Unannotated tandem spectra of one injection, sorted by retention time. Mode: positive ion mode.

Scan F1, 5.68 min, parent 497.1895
497.190; 100
233.084; 31
381.103; 27
382.108; 6
234.088; 4
261.117; 4
109.105; 2
133.090; 1
495.311; 1
305.111; 1
177.117; 1
89.062; 1
123.084; 1
125.061; 1
283.178; 1
179.111; 1
157.088; 1
494.298; 1
383.110; 1
149.063; 1
125.098; 1
149.098; 1
97.101; 1
99.046; 1
245.078; 1
223.134; 1
159.121; 1
191.111; 1
147.119; 1

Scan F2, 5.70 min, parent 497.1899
497.190; 100
381.103; 26
233.083; 25
277.075; 13
382.107; 6
129.056; 5
261.115; 4
234.089; 4
278.079; 2
133.088; 2
89.062; 2
283.182; 2
383.109; 2
147.121; 2
495.300; 1
121.105; 1
262.120; 1
381.035; 1
105.037; 1
123.085; 1
123.120; 1
163.079; 1
293.218; 1
193.165; 1
495.268; 1
127.115; 1
375.150; 1
107.091; 1
163.118; 1
157.108; 1
177.115; 1
223.132; 1
305.107; 1
149.100; 1
151.114; 1
109.105; 1

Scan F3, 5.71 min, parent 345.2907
85.031; 100
105.036; 28
163.079; 21
285.213; 19
144.105; 16
345.291; 10
183.179; 8
86.035; 5
149.063; 5
133.032; 4
95.088; 4
286.218; 3
106.040; 3
109.105; 3
164.084; 3
147.120; 3
123.121; 3

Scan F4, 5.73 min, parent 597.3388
597.339; 100
409.228; 18
595.360; 16
437.224; 9
410.233; 7
211.098; 6
227.134; 6
189.117; 4
387.248; 3
183.106; 3
125.099; 3
438.225; 3
397.319; 2
123.085; 2
97.104; 2
594.344; 2
171.103; 1
462.277; 1
165.093; 1
143.109; 1
107.088; 1
387.216; 1
351.219; 1
407.255; 1
109.104; 1
397.230; 1
212.102; 1
126.025; 1
369.206; 1
190.121; 1
389.246; 1
415.242; 1
413.225; 1
249.117; 1
353.210; 1
388.256; 1

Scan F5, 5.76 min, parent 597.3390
597.339; 100
595.359; 34
409.230; 19
437.228; 8
227.131; 6
410.234; 5
189.116; 4
211.098; 3
462.277; 3
387.249; 3
351.222; 3
337.110; 3
183.105; 2
133.093; 2
414.363; 2
95.088; 2
438.223; 2
125.100; 2
149.100; 2
594.380; 2
338.116; 2
245.145; 2
121.104; 2
377.211; 2
351.193; 2
299.141; 2
283.164; 2
398.321; 2
123.082; 2
389.175; 2
149.067; 2
407.068; 2
353.208; 2
127.078; 2
281.144; 2
371.213; 2

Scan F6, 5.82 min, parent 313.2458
149.063; 100
105.036; 42
295.234; 11
165.132; 9
277.224; 6
150.067; 6
151.116; 4
81.073; 4
95.089; 4
133.103; 4
109.105; 4
107.089; 4
95.051; 3
105.071; 3
93.071; 3
149.100; 2
147.121; 2

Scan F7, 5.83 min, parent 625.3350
625.335; 100
622.044; 79
437.225; 27
623.046; 19
540.018; 9
211.099; 8
438.228; 6
227.133; 4
558.026; 3
477.998; 3
455.998; 3
415.241; 2
476.003; 2
393.979; 2
189.117; 2
125.098; 2
415.981; 2

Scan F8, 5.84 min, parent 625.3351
622.044; 100
625.335; 95
623.047; 23
437.225; 23
540.019; 12
211.099; 7
438.228; 5
227.133; 5
478.000; 4
558.030; 3
415.242; 3
393.976; 2
189.117; 2
415.983; 2
476.003; 2

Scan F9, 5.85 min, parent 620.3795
540.020; 100
227.133; 91
415.245; 63
397.233; 60
478.001; 39
189.117; 34
437.226; 27
558.030; 26
398.236; 20
416.247; 20
476.006; 19
393.980; 18
567.330; 18
456.000; 17
585.341; 17
337.115; 16
125.099; 16
415.982; 14
413.987; 14
171.106; 13
381.140; 12
541.023; 11
331.961; 11
307.193; 11
617.391; 9
245.142; 8
549.317; 8
379.221; 8
351.971; 8
335.231; 7
586.347; 7
211.097; 7
153.094; 6
228.137; 6
618.383; 6
97.104; 6

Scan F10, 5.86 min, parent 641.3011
641.302; 100
453.190; 63
227.133; 54
471.202; 36
263.085; 30
454.193; 21
639.356; 18
301.102; 16
205.126; 14
335.229; 14
151.077; 13
277.221; 12
228.134; 12
337.115; 11
245.075; 10
295.233; 10
331.199; 9
189.119; 9
638.363; 9
209.127; 8
123.122; 8
440.334; 8
149.063; 8
293.221; 8
107.087; 7
325.177; 7
336.226; 7
279.234; 7
209.160; 7
191.117; 6
415.168; 6
455.200; 6
371.225; 6
133.090; 6
213.119; 6
291.203; 6

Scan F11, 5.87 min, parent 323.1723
176.087; 100
161.064; 69
133.068; 46
151.080; 45
177.093; 31
189.095; 18
323.173; 15
107.053; 14
243.107; 14
281.122; 13
175.080; 12
105.072; 12
259.175; 11
146.076; 11
185.100; 10
147.084; 10
188.088; 9
159.086; 9
245.077; 9
201.096; 9
145.068; 8
215.112; 8
202.106; 8
269.122; 8
203.113; 7
230.133; 7
267.109; 7
117.073; 6
170.078; 6
157.070; 6
227.068; 6
131.053; 6
157.105; 6
172.095; 6
152.083; 6
173.102; 6

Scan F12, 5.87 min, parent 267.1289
119.053; 100
91.059; 11
215.024; 5

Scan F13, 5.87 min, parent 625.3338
622.044; 100
623.047; 28
625.336; 19
540.019; 11
437.225; 6
478.000; 4
558.027; 3
476.005; 3
211.100; 2
541.023; 2
455.999; 2
393.980; 2

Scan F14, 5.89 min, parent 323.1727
176.087; 100
161.064; 69
133.067; 58
151.079; 47
107.051; 25
321.212; 24
177.093; 23
189.096; 20
162.068; 15
201.094; 14
105.072; 13
147.083; 13
323.173; 13
215.109; 12
281.125; 11
157.070; 11
202.102; 11
171.085; 11
175.081; 10
269.122; 9
203.109; 9
146.074; 9
159.085; 9
149.062; 8
131.055; 8
191.111; 8
259.175; 8
157.104; 8
267.106; 7
193.089; 7
295.142; 7
188.086; 6
160.057; 6
185.102; 6
105.034; 6
215.030; 6

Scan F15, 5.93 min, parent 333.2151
149.063; 100
105.037; 29
150.066; 9
333.213; 8
81.072; 3
331.199; 3
215.028; 2
247.092; 2
273.107; 2
106.040; 2

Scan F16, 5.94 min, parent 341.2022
163.080; 100
105.036; 98
341.204; 24
164.085; 7
133.103; 6
339.119; 6
137.100; 6
165.095; 5
95.088; 5
91.057; 5
145.106; 5
105.070; 5
119.086; 4
127.116; 4
141.093; 4
135.119; 4
117.072; 4
137.062; 4

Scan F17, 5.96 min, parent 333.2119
149.063; 100
105.036; 25
150.066; 12
331.196; 5
125.025; 3
109.104; 2
149.029; 2

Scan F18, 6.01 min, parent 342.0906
105.037; 100
149.063; 57
283.032; 21
150.988; 20
239.006; 19
212.990; 19
163.079; 12
195.014; 11
168.999; 8
106.041; 6
95.052; 6
150.067; 6
231.000; 6
194.978; 5
265.018; 4
220.994; 4
177.003; 4
77.041; 3
257.018; 3
163.116; 2
240.009; 2
204.975; 2
200.991; 2
95.088; 2
284.036; 2

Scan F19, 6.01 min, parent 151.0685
105.038; 100
95.052; 31
77.041; 24
149.063; 18
106.041; 15
96.055; 4
78.045; 3

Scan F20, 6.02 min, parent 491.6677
334.105; 100
149.063; 63
105.036; 40
475.118; 29
335.107; 13
371.089; 12
215.027; 11
285.072; 9
389.100; 9
476.121; 8
197.016; 7
150.066; 6
267.061; 6
179.005; 3
345.073; 3
106.040; 3
372.092; 3
273.084; 3
336.103; 2

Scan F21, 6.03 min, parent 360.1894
149.063; 100
105.036; 32
150.067; 14
201.155; 8
217.147; 8
163.078; 5
127.115; 3
97.106; 3
343.255; 2
106.039; 2
125.099; 2

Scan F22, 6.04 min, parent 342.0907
105.036; 100
149.063; 57
239.006; 20
283.033; 20
212.990; 18
150.987; 18
163.080; 15
195.016; 11
168.999; 10
231.001; 7
106.040; 6
95.051; 6
150.068; 5
177.004; 5
265.021; 5
194.980; 3
220.994; 3
77.042; 3
257.017; 3
284.035; 3
210.994; 2

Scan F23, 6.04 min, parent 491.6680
334.105; 100
149.063; 63
105.036; 40
475.118; 28
335.107; 13
371.090; 12
215.028; 12
389.101; 10
285.071; 9
476.121; 8
197.017; 7
150.067; 7
267.061; 6
179.006; 4
345.073; 3
106.040; 3
273.085; 3
372.093; 3
336.103; 2

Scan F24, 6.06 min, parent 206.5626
105.037; 100
197.018; 83
179.006; 43
95.052; 33
160.995; 21
77.042; 16
150.988; 11
106.041; 7

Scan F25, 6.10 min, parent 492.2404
334.106; 100
149.063; 77
105.037; 55
475.119; 26
373.237; 17
184.078; 14
335.109; 14
215.028; 13
371.089; 13
285.071; 12
326.172; 9
267.060; 9
389.101; 9
355.225; 9
197.018; 9
476.123; 8
335.178; 6
150.067; 6
106.040; 6
345.074; 5
391.245; 4
374.238; 4
390.104; 3
336.108; 3
179.006; 3
326.672; 3
372.090; 3
273.085; 3
195.054; 2
165.097; 2
335.679; 2

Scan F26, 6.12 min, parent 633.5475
149.063; 100
281.255; 50
299.267; 46
263.244; 31
337.115; 28
245.232; 21
150.067; 11
109.105; 9
111.119; 9
253.258; 8
282.259; 8
165.135; 8
155.148; 7
300.269; 7
97.103; 7
279.240; 7
147.120; 7
83.089; 7
264.248; 6
193.164; 6
179.148; 6
338.117; 6
141.131; 6
151.116; 5
227.134; 5
321.210; 5
123.121; 5
207.179; 5
631.417; 5
181.164; 5
319.201; 5
149.137; 5
105.037; 5
173.124; 5
161.135; 4
155.111; 4

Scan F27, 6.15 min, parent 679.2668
365.145; 100
337.113; 57
366.149; 27
338.117; 10
677.461; 8
367.223; 3
365.238; 3
363.130; 2
367.156; 2
677.371; 2
365.198; 2

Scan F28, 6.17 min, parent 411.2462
411.247; 100
133.067; 7
105.037; 6
161.140; 4
107.088; 4
95.089; 4
121.104; 4
267.062; 3
257.049; 3
145.106; 3
119.088; 3
197.015; 3
157.105; 3

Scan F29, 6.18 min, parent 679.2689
365.145; 100
337.113; 61
366.150; 23
338.119; 11
677.463; 7
365.239; 4
367.255; 3
676.471; 3
677.393; 3
367.152; 3

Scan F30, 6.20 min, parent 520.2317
149.064; 100
150.068; 12
105.036; 10
193.090; 6
184.078; 4
337.137; 4
99.047; 2
333.103; 2

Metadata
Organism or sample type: Homo sapiens
Mass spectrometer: maXis
Preparation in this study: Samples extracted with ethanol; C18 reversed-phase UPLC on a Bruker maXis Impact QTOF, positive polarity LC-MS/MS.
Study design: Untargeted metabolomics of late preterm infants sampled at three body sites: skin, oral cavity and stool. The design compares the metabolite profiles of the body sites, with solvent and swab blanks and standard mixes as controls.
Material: feces
Method: C18 RP-UPLC maXis Impact positive mode
Clinical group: healthy late preterm infant
Accession: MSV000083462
